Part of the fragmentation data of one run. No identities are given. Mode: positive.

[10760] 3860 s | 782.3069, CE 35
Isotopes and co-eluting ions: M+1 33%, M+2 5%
m/z 654.4284/100; 655.4094/67; 377.1968/31; 653.5238/26; 506.3461/24; 378.1602/22; 507.2845/21; 302.0694/15; 359.1044/14; 765.3979/10; 579.3387/10; 379.1664/9; 508.3633/9; 708.3478/8; 360.2493/8; 277.2496/8; 303.0702/6; 709.4807/6; 285.1263/6; 278.1538/6; 766.5247/5; 361.2630/4; 308.1460/4; 637.4695/4.

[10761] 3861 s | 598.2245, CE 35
m/z 565.2309/100; 553.4135/39; 566.2578/34; 451.2133/23; 580.3170/22; 554.5079/13; 469.3622/10; 579.4736/10; 521.3021/8; 522.3885/7; 436.2734/5; 348.2609/4; 437.3073/4.

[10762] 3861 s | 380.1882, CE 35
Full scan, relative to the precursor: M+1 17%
m/z 362.3794/100; 241.2365/40; 361.4431/33; 275.2425/23; 350.2707/12; 351.3864/12; 129.0742/10; 122.0611/10; 293.1784/10; 273.2025/10; 363.4039/9; 316.2733/9; 335.2168/8; 370.6933/8; 306.3824/7; 245.8456/7; 259.2301/7; 344.1390/6; 348.3401/6; 334.1794/6; 309.2576/5; 236.2835/4; 343.0885/4; 268.2514/4.

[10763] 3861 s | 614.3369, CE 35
m/z 467.3339/100; 596.3370/99; 485.3229/70; 564.3992/34; 307.2585/28; 449.3260/28; 539.3377/23; 484.3693/22; 308.2335/22; 581.7419/18; 466.3320/15; 595.2939/13; 582.5180/13; 549.9074/11; 604.8704/10; 538.7112/10; 453.2955/10; 563.3019/10; 568.2067/10; 465.3766/9; 547.1192/7; 434.1241/7; 434.9608/7; 578.6130/7; 323.1881/7; 597.0351/7; 570.3620/7; 406.4448/7; 320.3086/6; 580.8347/6; 583.2496/6; 347.1494/6; 533.2163/6; 388.8594/6; 474.4789/6; 325.4019/6.

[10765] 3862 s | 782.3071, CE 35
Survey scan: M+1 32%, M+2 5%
m/z 653.4330/100; 377.1593/33; 506.2148/31; 654.5079/24; 359.1976/16; 302.1357/13; 277.2350/10; 707.3895/9; 578.2658/6; 285.1022/6; 507.3329/5; 764.3923/5; 488.2426/5; 378.1694/4.

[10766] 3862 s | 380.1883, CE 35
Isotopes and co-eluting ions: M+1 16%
m/z 362.2849/100; 241.1946/69; 275.2247/48; 361.2597/39; 305.2582/18; 121.9697/18; 273.0493/16; 129.1217/13; 259.2673/12; 367.9343/9; 334.2346/8; 293.2290/8; 321.2798/7; 316.2742/7; 176.0420/6; 352.2442/5; 290.1025/5; 351.1268/4; 317.2971/4; 292.2992/4.

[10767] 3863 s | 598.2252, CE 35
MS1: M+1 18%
m/z 565.2067/100; 553.4435/38; 566.3000/31; 580.3541/25; 554.3831/16; 451.4642/15; 469.3766/11; 521.5198/8; 579.5014/8; 552.8214/7; 523.3506/6; 450.8344/5; 522.3954/5; 437.3570/4; 436.2678/4.

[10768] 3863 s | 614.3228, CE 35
m/z 596.4245/100; 485.3875/57; 467.3185/54; 595.3420/38; 581.7131/34; 449.2536/29; 564.3149/28; 348.2653/25; 539.2982/19; 582.6382/18; 466.4774/16; 307.2743/16; 308.2814/16; 580.7258/15; 475.5734/14; 484.5480/14; 510.5633/12; 465.7042/12; 435.2209/12; 540.9657/12; 578.6457/10; 453.4758/10; 552.6105/10; 592.7292/10; 537.7291/9; 178.9275/9; 567.5768/9; 425.2582/8; 402.3252/8; 382.0196/7; 297.3553/7; 365.2017/7; 405.0833/6; 401.1210/6; 548.9705/6; 499.2719/6.

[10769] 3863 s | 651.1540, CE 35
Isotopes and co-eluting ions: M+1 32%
m/z 271.1494/100; 519.2859/67; 632.2598/10; 633.2138/7; 433.1158/7; 565.0231/5.

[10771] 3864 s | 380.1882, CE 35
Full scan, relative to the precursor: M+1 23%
m/z 241.2463/100; 362.2659/98; 275.1663/79; 361.4361/32; 122.0083/26; 273.1530/17; 129.0830/11; 305.2701/10; 259.2347/9; 334.2330/8; 143.0660/8; 167.0803/6; 370.9083/6; 306.3559/5; 316.2913/5; 195.0775/5; 181.0251/5; 343.7449/4; 234.1363/4.

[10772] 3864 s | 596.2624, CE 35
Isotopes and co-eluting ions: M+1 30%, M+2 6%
m/z 564.2704/100; 552.3956/61; 565.2554/25; 553.4534/18; 520.3819/13; 435.2731/11; 521.3926/9; 578.3045/7; 466.3431/4.

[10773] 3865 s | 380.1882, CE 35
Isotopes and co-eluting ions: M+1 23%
m/z 363.2922/100; 362.3333/41; 241.2660/17; 293.1607/13; 242.2598/12; 276.2546/11; 122.0081/8; 321.3669/7; 319.2744/7; 364.0214/6; 335.2702/6; 275.0357/6; 274.1682/5; 289.2987/5; 307.1081/5; 237.1160/4; 234.2229/4; 334.3802/4; 309.2620/4.

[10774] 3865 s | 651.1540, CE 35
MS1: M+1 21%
m/z 271.0594/100; 519.2355/58; 632.2717/8; 633.5112/6.

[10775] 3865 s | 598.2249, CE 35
m/z 565.3764/100; 553.3956/55; 566.3409/34; 451.1888/23; 580.3246/21; 554.4037/20; 564.6963/14; 521.3368/12; 579.3906/10; 436.3192/8; 522.3700/7; 469.3378/7; 437.2725/6; 435.4879/4; 523.4254/4; 348.2715/4.

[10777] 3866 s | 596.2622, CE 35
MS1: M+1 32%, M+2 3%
m/z 564.2733/100; 552.3869/54; 435.3827/14; 520.3568/13; 521.2776/6; 578.4424/5.

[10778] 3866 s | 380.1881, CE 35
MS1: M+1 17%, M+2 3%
m/z 363.2377/100; 362.3139/31; 348.3560/12; 293.2322/10; 321.3302/9; 275.2393/7; 306.1628/7; 337.2762/7; 307.0264/7; 345.3433/7; 323.3050/6; 122.0056/5; 335.3725/5; 208.9302/5; 276.2164/5; 365.3372/4.

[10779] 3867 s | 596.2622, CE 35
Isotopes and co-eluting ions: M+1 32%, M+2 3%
m/z 564.2739/100; 552.4045/62; 565.2820/30; 553.4883/16; 435.2877/16; 520.3896/13; 521.3714/10; 578.4167/5; 467.3103/5.

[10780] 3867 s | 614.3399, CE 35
m/z 596.3295/100; 595.6772/93; 485.3566/87; 467.3558/87; 581.3210/73; 564.3661/61; 582.2951/44; 307.2057/40; 449.4093/32; 484.2870/30; 401.9793/26; 507.3108/22; 465.2722/21; 466.5677/20; 605.1808/17; 568.1165/15; 392.1612/13; 348.1807/13; 441.1954/12; 454.3269/12; 556.7304/11; 423.2172/11; 297.1932/10; 569.3425/10; 474.2010/9; 538.3718/9; 541.0851/9; 410.1186/9; 411.2849/9; 579.6910/9; 323.2518/8; 435.3380/8; 451.4777/8; 388.2099/7; 549.9536/7; 453.0730/7.

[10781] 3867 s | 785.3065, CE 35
m/z 655.4207/100; 656.4320/96; 377.2189/26; 508.3743/25; 379.2253/24; 506.2443/21; 654.4179/20; 507.2051/18; 378.2027/18; 767.4348/15; 361.3085/14; 302.1554/11; 359.3023/9; 766.3599/8; 710.4821/8; 509.2922/7; 638.3763/6; 303.0484/6; 278.2404/6; 279.3152/6; 709.4839/5; 488.3475/4; 360.3760/4; 257.1543/4; 285.7827/4.

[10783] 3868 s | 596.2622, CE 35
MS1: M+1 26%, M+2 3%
m/z 564.2668/100; 552.3650/62; 435.2457/18; 520.3946/14; 521.3765/6; 578.3412/6; 489.3417/5; 466.3729/4.

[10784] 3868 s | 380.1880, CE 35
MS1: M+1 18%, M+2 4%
m/z 362.2381/100; 241.1895/62; 275.1515/52; 363.2893/38; 121.9945/28; 293.1411/12; 273.1838/12; 234.2149/11; 334.3176/10; 276.2625/8; 316.3045/8; 259.0341/7; 348.3686/7; 128.9796/5; 176.0251/5; 352.3290/5; 180.9962/4; 242.2395/4; 317.7025/4.

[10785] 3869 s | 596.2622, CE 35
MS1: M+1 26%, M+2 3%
m/z 564.2780/100; 552.3983/66; 565.3039/25; 435.2640/18; 553.4617/18; 520.3576/13; 521.4175/10; 578.3057/6.

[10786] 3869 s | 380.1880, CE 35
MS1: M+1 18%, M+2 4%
m/z 363.2870/100; 364.3236/95; 241.1133/41; 277.2116/33; 242.1328/28; 275.2672/24; 276.2197/23; 359.8999/15; 373.2979/14; 243.1757/11; 293.2782/9; 122.0068/8; 291.1035/8; 123.0766/7; 128.9983/7; 294.1922/6; 321.1194/6; 274.2734/6; 341.0399/6; 336.3967/6; 337.3546/5; 345.2393/5; 131.8692/5; 362.6744/5; 235.0829/5; 124.0482/5; 130.0316/5; 353.2221/5; 330.6848/4.

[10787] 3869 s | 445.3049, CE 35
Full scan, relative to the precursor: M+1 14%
m/z 342.2900/100; 190.1656/18.

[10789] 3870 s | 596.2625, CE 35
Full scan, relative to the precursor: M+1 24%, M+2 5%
m/z 564.2773/100; 552.3587/69; 435.2551/19; 520.3780/15; 489.2314/5; 521.3925/5; 466.4330/4.

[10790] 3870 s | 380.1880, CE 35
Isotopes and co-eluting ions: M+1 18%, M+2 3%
m/z 364.3770/100; 363.2993/100; 241.1895/64; 277.2801/38; 242.1989/30; 243.1988/25; 275.2195/25; 276.1576/17; 123.9479/16; 293.1393/14; 373.7081/12; 121.9218/12; 318.3380/10; 274.3274/10; 346.0517/9; 321.2135/9; 372.8369/9; 322.2719/9; 295.2278/9; 323.2719/8; 123.0500/8; 349.2972/7; 336.3102/7; 294.2277/6; 259.1751/6; 338.2432/6; 128.9581/6; 267.1619/5; 260.2881/5; 181.0257/5.

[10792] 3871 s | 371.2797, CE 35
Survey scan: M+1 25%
m/z 354.3149/100; 286.2575/64; 312.3607/19; 337.3142/15; 325.2773/10; 174.0951/7; 204.1097/6; 148.0914/6; 270.2779/5; 214.1059/4.

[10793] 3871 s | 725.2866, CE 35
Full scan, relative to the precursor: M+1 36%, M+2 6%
m/z 596.3587/100; 597.3470/39; 578.3520/17; 579.4444/7; 527.2606/7; 270.1739/5.

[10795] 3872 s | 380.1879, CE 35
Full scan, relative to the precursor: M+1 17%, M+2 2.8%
m/z 364.2386/100; 241.2019/79; 363.2655/77; 277.1696/49; 243.1644/29; 242.1760/29; 275.2222/25; 124.0706/17; 121.8738/15; 373.3617/12; 359.9553/10; 346.3788/9; 273.0764/8; 234.1289/8; 235.1976/8; 259.1606/7; 318.3130/7; 274.0880/7; 336.3293/7; 349.2789/6; 260.1720/6; 293.3565/6; 270.0938/5; 294.2726/5; 132.1332/5; 345.2219/5; 314.2841/4; 129.0231/4; 130.1435/4; 321.1754/4; 329.2927/4.

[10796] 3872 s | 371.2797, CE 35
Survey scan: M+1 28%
m/z 354.2970/100; 286.2457/67; 312.3877/18; 337.2592/15; 325.2799/10; 329.2668/8; 148.0060/6; 174.1913/6; 270.3313/5; 214.1672/4; 204.1477/4.

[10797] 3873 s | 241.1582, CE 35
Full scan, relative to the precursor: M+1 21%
m/z 129.0282/100; 143.1171/65; 181.0870/47; 167.0455/33; 171.1033/28; 157.1225/20; 141.0019/18; 195.0730/16; 185.0380/15; 116.9530/14; 155.0697/14; 223.1927/13; 183.1824/13; 169.0446/9; 125.0516/7; 131.0224/7; 197.2009/7; 199.1826/6; 107.1195/5; 111.0451/4; 153.0007/4.

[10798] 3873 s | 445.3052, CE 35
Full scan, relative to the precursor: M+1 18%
m/z 342.2944/100; 190.0836/18.

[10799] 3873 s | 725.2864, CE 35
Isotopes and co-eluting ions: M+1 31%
m/z 596.4071/100; 597.3658/33; 578.3477/17; 527.2974/8; 579.3918/6; 270.2861/4.

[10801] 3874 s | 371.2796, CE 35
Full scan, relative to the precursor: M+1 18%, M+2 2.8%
m/z 354.2940/100; 312.3312/16; 337.3980/14; 325.3080/9; 329.3160/9; 148.0295/5; 270.2364/5; 174.1040/5; 204.1232/5.

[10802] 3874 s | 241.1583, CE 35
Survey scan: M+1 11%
m/z 129.0708/100; 143.0334/58; 181.0947/51; 167.0105/36; 171.0798/24; 157.0340/19; 195.1294/18; 141.0464/16; 185.1026/15; 117.0127/15; 155.0394/13; 183.1282/11; 169.1245/9; 223.1245/8; 197.2104/7; 199.2023/6; 111.0985/6; 125.0317/6; 131.0044/5; 194.1376/5.

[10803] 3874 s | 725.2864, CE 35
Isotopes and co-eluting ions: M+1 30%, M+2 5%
m/z 596.3784/100; 597.3566/35; 578.3815/16; 579.3646/8; 527.2636/7; 270.2476/4.

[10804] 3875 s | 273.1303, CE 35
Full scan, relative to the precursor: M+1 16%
m/z 129.0338/100; 143.0173/54; 255.1033/40; 140.9888/33; 155.1407/31; 169.1785/29; 161.0054/25; 100.9839/25; 167.1165/24; 181.0449/22; 203.1404/21; 175.1243/19; 115.0634/17; 183.0568/17; 116.9815/16; 157.0663/14; 147.0534/14; 197.2317/14; 213.0320/13; 211.1937/12; 223.1772/11; 195.1750/10; 171.1026/8; 179.1147/7; 173.1743/7; 153.0817/7; 237.2517/7; 163.1086/7; 217.1588/6; 189.0347/6; 185.1718/6; 205.1261/6; 245.1990/5; 112.9836/5; 187.0023/5; 231.1349/5.

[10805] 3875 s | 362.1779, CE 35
m/z 316.2254/100; 275.1495/13; 317.2166/12; 334.1616/8; 290.1533/7; 344.2420/6; 239.1229/6; 260.2900/5; 276.1599/4; 274.2472/4.

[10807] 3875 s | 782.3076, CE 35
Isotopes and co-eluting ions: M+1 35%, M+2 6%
m/z 653.3878/100; 377.2565/25; 506.2683/23; 359.1668/11; 707.3863/11; 635.4073/11; 302.1637/9; 578.3267/9; 277.2654/8; 764.3788/5.

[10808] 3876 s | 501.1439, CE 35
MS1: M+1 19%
m/z 483.1949/100; 320.9848/90; 338.8701/58; 482.5572/38; 162.9225/33; 325.1190/28; 302.9909/27; 320.2117/18; 465.1147/16; 285.0674/11; 454.2823/9; 337.9485/8; 383.2116/7; 446.9335/7; 436.8193/7; 324.3912/6; 145.0356/6; 439.2820/4; 473.7222/4.

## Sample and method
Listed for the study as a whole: Petroselinum crispum, blank sample
Mass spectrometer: LTQ-FT (Thermo Fisher Scientific)
Sample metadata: cultivar: Paramount; treatment: cultivation shelf grown; organism: Petroselinum crispum; tissue: root
Title: LC-MS analysis of parsley
